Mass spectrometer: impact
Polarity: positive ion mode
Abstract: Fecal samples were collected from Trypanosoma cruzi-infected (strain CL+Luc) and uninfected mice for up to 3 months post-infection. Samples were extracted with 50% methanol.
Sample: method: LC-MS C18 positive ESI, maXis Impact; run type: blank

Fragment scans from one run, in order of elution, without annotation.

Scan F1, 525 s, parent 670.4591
above 50% of base peak | 670.4571
5-20% | 117.0963
below 5% | 396.0890 545.3688

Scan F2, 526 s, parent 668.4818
above 50% of base peak | 175.1385 233.1802 665.4188
20-50% | 115.0804 117.0984 598.4086

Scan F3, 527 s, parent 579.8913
above 50% of base peak | 87.0495 559.3653
20-50% | 417.2537

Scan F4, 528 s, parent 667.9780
above 50% of base peak | 117.0963 175.1364

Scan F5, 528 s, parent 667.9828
above 50% of base peak | 175.1397 233.1796

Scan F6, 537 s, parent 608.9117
above 50% of base peak | 87.0496
20-50% | 475.2875 588.3877 588.8870
5-20% | 203.1335 354.0766

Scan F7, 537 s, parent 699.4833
above 50% of base peak | 699.4793
5-20% | 117.0958 175.1368 233.1801
below 5% | 389.2530 696.2152

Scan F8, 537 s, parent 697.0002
above 50% of base peak | 117.0970
20-50% | 175.1363 215.1471 233.1786 313.2008 447.2893 679.4725

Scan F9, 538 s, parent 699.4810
above 50% of base peak | 699.4789
5-20% | 117.0941 184.0766 696.2112 696.7114
below 5% | 175.1402 255.1580 621.4174 695.9822 696.4803

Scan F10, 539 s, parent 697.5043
above 50% of base peak | 117.0966 175.1353 695.9631
20-50% | 186.1293 447.3055

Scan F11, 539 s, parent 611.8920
above 50% of base peak | 611.8922
20-50% | 87.0500
5-20% | 588.4004

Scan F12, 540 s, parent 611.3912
above 50% of base peak | 611.3894
5-20% | 87.0503 588.3894

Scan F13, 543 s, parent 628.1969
above 50% of base peak | 223.0680 299.0652 355.0727
20-50% | 225.0471 285.0136 356.0726 357.0705 359.0316 371.1032
5-20% | 224.0690 267.0037 281.0547 286.0112 300.0674

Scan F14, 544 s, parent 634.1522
above 50% of base peak | 634.1541
5-20% | 87.0511 117.0969 224.0663 225.0664 285.0123 299.0642 301.0630 302.0638 357.0664 358.0768 359.0681 362.0294 631.4125

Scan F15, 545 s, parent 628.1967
above 50% of base peak | 223.0676 355.0728
20-50% | 225.0470 285.0140 299.0648 356.0744
5-20% | 224.0700 267.0027 281.0546 286.0151 300.0653 357.0710 359.0320 371.1025

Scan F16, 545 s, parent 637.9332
above 50% of base peak | 87.0505 635.1482 636.1495
5-20% | 117.0970 175.1370 203.1345 438.2883 533.3300 617.4133 617.9120 621.4299 634.1472 637.9332

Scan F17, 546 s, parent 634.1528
above 50% of base peak | 634.1511
20-50% | 87.0502 357.0676
5-20% | 203.1330 223.0694 225.0445 285.0125 287.0146 300.0823 355.0678 356.0727 358.0706 362.0355 631.4126

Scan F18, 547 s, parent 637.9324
above 50% of base peak | 87.0494 635.1479
20-50% | 203.1316 617.4048 636.1516
5-20% | 117.0960 145.0891 226.9548 233.1814 371.2481 417.2392 475.2891 617.9094 618.4115

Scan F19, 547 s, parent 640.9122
above 50% of base peak | 640.9123
20-50% | 87.0501
5-20% | 533.3246 617.4073 637.4199 637.6777
below 5% | 200.1274 203.1297 341.1882 475.2860 637.9416 638.1848 639.1398

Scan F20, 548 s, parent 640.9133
above 50% of base peak | 640.9134
20-50% | 87.0510
5-20% | 617.4072 617.9094 637.4318 637.6809 637.9168
below 5% | 99.0886 157.1254 203.1319 533.3295 637.9593 638.1704 638.4366

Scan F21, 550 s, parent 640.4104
above 50% of base peak | 640.4142
5-20% | 87.0500 637.4309 637.6815 637.9393 638.1805
below 5% | 117.0952 133.0896 434.5157 533.3474 617.4043 617.9112 637.1901 638.1285

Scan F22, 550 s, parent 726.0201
above 50% of base peak | 117.0959 175.1389 233.1790
20-50% | 108.0907 542.5015

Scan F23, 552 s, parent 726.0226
above 50% of base peak | 87.0502 117.0972 175.1381
20-50% | 186.1281 233.1794 234.1840 255.1647 666.4767

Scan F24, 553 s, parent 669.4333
above 50% of base peak | 669.4321
20-50% | 87.0509
5-20% | 117.0957 417.2489
below 5% | 341.2055 646.4380 667.1057

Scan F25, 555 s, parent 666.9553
above 50% of base peak | 87.0496
20-50% | 203.1336 646.4323
5-20% | 117.0958 175.1357 200.1259 261.1739 341.1976 417.2520 475.2960 663.3844

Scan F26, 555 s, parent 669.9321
above 50% of base peak | 669.9359
20-50% | 87.0505
5-20% | 646.4265
below 5% | 81.0404 88.0535 203.1324 261.1759 341.1950 475.2859 533.3292 646.9266 647.4371

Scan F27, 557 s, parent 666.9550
above 50% of base peak | 87.0506
20-50% | 233.1749 646.4335 646.9346
5-20% | 99.0865 117.0962 203.1308 467.3027 591.3770

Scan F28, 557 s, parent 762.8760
above 50% of base peak | 117.0968 175.1383 409.2731 438.2941 447.2922 467.3077 496.3346 505.3347 525.3552 621.4199 679.4659 737.5085
20-50% | 467.8140 563.3750

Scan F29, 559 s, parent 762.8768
above 50% of base peak | 117.0972 175.1373 447.2969 467.3089 496.3296 496.8307 505.3373 621.4185
20-50% | 409.2720 438.2890 438.7926 563.3810 679.4581 737.4988

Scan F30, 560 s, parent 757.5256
above 50% of base peak | 757.5204
20-50% | 117.0969
5-20% | 115.0804 175.1373 186.1272 233.1779 409.2760 438.2937 447.2957 467.3125 505.3374 563.3794 621.4218 679.4628

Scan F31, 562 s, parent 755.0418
above 50% of base peak | 117.0961 175.1364 233.1794 711.9609
20-50% | 115.0804 157.1274 186.1269 389.2556 438.2869 447.2968 467.3098 505.3325 621.4196 713.9500

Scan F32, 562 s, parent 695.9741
above 50% of base peak | 87.0502 695.9658
20-50% | 117.0963 175.1361 675.4537
5-20% | 200.1288 203.1330 409.7745 447.2968 474.3017 525.8548 693.4563

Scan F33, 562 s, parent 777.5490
above 50% of base peak | 117.0962 175.1378 496.3326 693.9891
20-50% | 157.1257 233.1777 431.2844 433.2806 447.2964 489.3245 505.3363 518.3479 621.4185 737.5065

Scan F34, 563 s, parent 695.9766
above 50% of base peak | 87.0508
20-50% | 675.4581 695.9710
5-20% | 117.0939 145.0907 157.1262 175.1378 203.1317 261.1707 393.2105 447.2925 583.3934 675.9547 693.4606

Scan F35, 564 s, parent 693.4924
above 50% of base peak | 87.0498
20-50% | 117.0965 175.1367
5-20% | 103.0793 203.1331 255.1604 417.2480 438.2919 525.3541 583.4019 591.3748 651.4246 674.4708 691.4535

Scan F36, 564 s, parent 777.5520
above 50% of base peak | 99.0868 117.0954 157.1259 175.1373 447.2990 460.3053 621.4257 679.4575 737.4955
20-50% | 233.1797 380.2561 433.2806 438.2911 489.8306

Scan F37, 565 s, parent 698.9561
above 50% of base peak | 698.9546
20-50% | 87.0499
5-20% | 88.0525 675.4512 695.9724 696.2187 696.4637
below 5% | 117.0963 184.0767 203.1303 417.2444 675.9532 695.4720 696.7123

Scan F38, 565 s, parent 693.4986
above 50% of base peak | 87.0500
20-50% | 117.0984 691.4588
5-20% | 157.1279 203.1310 234.1815 261.1725 341.1948 438.2872 447.2834 525.8605 612.9055 675.4445 691.9774

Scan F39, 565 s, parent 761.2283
above 50% of base peak | 117.0974 175.1378 409.2692 438.2906 447.2933 467.3124 496.3344 563.3771 621.4214 679.4607 737.4943 757.5295 758.0216
20-50% | 505.3306

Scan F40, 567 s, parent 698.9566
above 50% of base peak | 698.9521
20-50% | 87.0496
5-20% | 203.1304 675.4485 695.9702 696.2162 696.4703 696.7203
below 5% | 184.0765 417.2487 675.9531 676.4583 695.7249 696.9694

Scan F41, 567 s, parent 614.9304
above 50% of base peak | 157.1281 611.8928
20-50% | 444.7758 504.7355 594.4254 611.3881 612.4101 612.8987

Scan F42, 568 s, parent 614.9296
above 50% of base peak | 157.1269 611.3885 611.8951
20-50% | 184.8940 215.1722 344.8062 362.8257 612.3920 612.9147

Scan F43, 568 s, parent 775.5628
above 50% of base peak | 117.0960 175.1357 233.1789 402.2615 431.2813 438.2927 467.3163 489.3196 496.3297 518.8426 525.3505 737.5012
20-50% | 186.1304 380.2513

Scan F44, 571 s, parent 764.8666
above 50% of base peak | 764.8630
20-50% | 438.2919
5-20% | 175.1382 380.2498 389.2548 409.2691 447.2942 467.3114 496.3313 505.3336 525.3527 563.3761 679.4611 737.4995

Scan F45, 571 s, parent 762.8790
above 50% of base peak | 117.0960 175.1380 380.2496 389.2512 409.2708 438.2925 447.2955 467.3116 496.3327 505.3359 554.3774 563.3775 621.4167 737.5055

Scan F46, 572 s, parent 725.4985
above 50% of base peak | 87.0505
20-50% | 117.0942 203.1337
5-20% | 99.0850 108.0909 145.0910 157.1280 175.1388 200.1264 233.1772 261.1736 533.3338 704.4794 704.9636

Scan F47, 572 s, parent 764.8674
above 50% of base peak | 764.8641
20-50% | 438.2900 447.2949 467.3117 496.3324 737.4978
5-20% | 117.0958 175.1381 186.1280 380.2506 389.2529 409.2688 525.3532 621.4174

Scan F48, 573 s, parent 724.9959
above 50% of base peak | 87.0499
20-50% | 117.0963 203.1328
5-20% | 81.0369 99.0867 175.1366 200.1249 319.2242 475.2915 704.4742 704.9758 721.4866 721.7322 722.2331

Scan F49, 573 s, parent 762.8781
above 50% of base peak | 117.0960 175.1372 233.1796 409.2690 438.2917 447.2949 467.3136 496.3342 505.3369 563.3771 621.4192 679.4607 737.5039
20-50% | 389.2533

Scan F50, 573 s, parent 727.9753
above 50% of base peak | 727.9755
20-50% | 87.0501
5-20% | 117.0961 203.1343 704.4803
below 5% | 81.0374 115.0805 145.0901 175.1375 233.1787 261.1733 359.2069 475.2876 704.9821

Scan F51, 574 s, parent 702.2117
above 50% of base peak | 355.0734 698.9532
20-50% | 223.0661 225.0465 285.0152 299.0640 356.0725 359.0302 371.1051 429.0894 699.4551
5-20% | 281.0542 300.0681 357.0720

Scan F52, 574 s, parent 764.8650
above 50% of base peak | 764.8640
20-50% | 117.0961 409.2714 438.2921 447.2951 467.3106 505.3365 525.3542 737.5020
5-20% | 186.1268 389.2558 496.3330 563.3740 679.4575

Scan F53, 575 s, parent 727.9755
above 50% of base peak | 727.9756
20-50% | 87.0502
5-20% | 117.0973 175.1386 704.4756
below 5% | 145.0938 203.1329 229.1473 233.1820 341.1969 533.3348 704.9697 707.4556 725.4869

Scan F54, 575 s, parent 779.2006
above 50% of base peak | 779.2032
5-20% | 87.0500 117.0967 373.2406 389.2503 409.2701 433.2818 438.2939 447.2898 460.3063 467.3101 489.3227 505.3381 563.3768

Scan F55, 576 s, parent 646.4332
above 50% of base peak | 646.4297
5-20% | 157.1257 623.4327 623.9267
below 5% | 115.0822 117.0944 215.1485 389.2587 429.2885

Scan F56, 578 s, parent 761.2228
above 50% of base peak | 117.0964 175.1366 389.2535 409.2702 438.2919 447.2981 467.3124 496.3347 525.3531 554.3755 563.3807 621.4225 679.4611 737.5003

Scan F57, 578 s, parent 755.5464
above 50% of base peak | 87.0499 117.0964 175.1384 409.2709 447.2920 467.3116 496.3347 711.9602
20-50% | 186.1291 233.1792 380.2537 389.2526 438.2887 505.3338

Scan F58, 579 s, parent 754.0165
above 50% of base peak | 87.0494 117.0968 175.1376 233.1796 438.2885 447.2942 505.3371 679.4633
20-50% | 157.1281 467.3094 496.3314 563.3776 711.9688 737.5021

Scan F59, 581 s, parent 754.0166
above 50% of base peak | 87.0501 117.0965
20-50% | 175.1377 233.1778 389.2540 409.2673 447.2947 496.3371
5-20% | 496.8311 505.3405 525.3553 621.4223 733.4951 737.5061

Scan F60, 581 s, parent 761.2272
above 50% of base peak | 117.0962 175.1385 380.2493 409.2709 438.2913 447.2950 467.3104 496.3307 505.3351 525.3520 679.4543 737.5023 757.5009 757.9963
